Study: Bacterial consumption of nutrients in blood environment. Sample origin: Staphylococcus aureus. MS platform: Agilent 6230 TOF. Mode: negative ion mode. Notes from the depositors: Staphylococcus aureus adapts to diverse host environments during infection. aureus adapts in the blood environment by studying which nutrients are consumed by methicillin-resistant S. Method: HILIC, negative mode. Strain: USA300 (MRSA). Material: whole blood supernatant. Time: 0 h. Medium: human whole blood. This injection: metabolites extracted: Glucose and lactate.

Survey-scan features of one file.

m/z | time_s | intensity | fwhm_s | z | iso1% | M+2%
441.985 | 691 | 1.4e4 | 13 | - | - | -
217.048 | 691 | 1.2e4 | 5 | - | - | -
493.999 | 691 | 1.0e4 | 15 | - | - | -
577.960 | 691 | 9.5e3 | 13 | - | - | -
645.947 | 691 | 8.6e3 | 11 | - | - | -
661.922 | 691 | 7.1e3 | 10 | - | - | -
713.934 | 691 | 6.8e3 | 11 | - | - | -
197.024 | 691 | 6.6e3 | 31 | - | - | -
509.972 | 692 | 1.3e4 | 15 | - | - | -
561.985 | 692 | 7.4e3 | 12 | - | - | -
363.967 | 692 | 7.2e3 | 12 | - | - | -
593.933 | 692 | 7.0e3 | 12 | - | - | -
499.944 | 692 | 6.7e3 | 12 | - | - | -
415.983 | 692 | 6.4e3 | 13 | - | - | -
286.026 | 694 | 1.9e4 | 25 | - | - | -
155.004 | 694 | 1.5e4 | 9 | - | - | -
688.840 | 694 | 6.3e3 | 7 | - | - | -
226.047 | 695 | 1.0e4 | 31 | - | - | -
213.947 | 697 | 1.4e4 | 10 | - | - | -
182.988 | 697 | 9.2e3 | 27 | - | - | -
340.067 | 697 | 6.7e3 | 19 | - | - | -
792.865 | 697 | 6.4e3 | 16 | - | - | -
275.031 | 697 | 6.3e3 | 9 | - | - | -
235.033 | 697 | 6.3e3 | 17 | - | - | -
212.019 | 698 | 3.3e4 | 15 | - | - | -
358.024 | 698 | 2.7e4 | 14 | - | - | -
214.015 | 698 | 1.3e4 | 12 | - | - | -
192.035 | 698 | 1.2e4 | 14 | - | - | -
312.034 | 698 | 9.2e3 | 10 | - | - | -
296.042 | 698 | 9.2e3 | 7 | - | - | -
280.010 | 698 | 9.0e3 | 14 | - | - | -
347.994 | 698 | 8.7e3 | 14 | - | - | -
274.103 | 698 | 7.8e3 | 13 | - | - | -
252.044 | 699 | 3.6e4 | 6 | 1 | 18 | 43
190.038 | 699 | 2.9e4 | 14 | - | - | -
176.044 | 699 | 2.2e4 | 15 | - | - | -
347.088 | 699 | 1.5e4 | 14 | - | - | -
399.104 | 699 | 9.7e3 | 7 | - | - | -
335.045 | 699 | 9.4e3 | 9 | - | - | -
266.076 | 699 | 9.1e3 | 9 | - | - | -
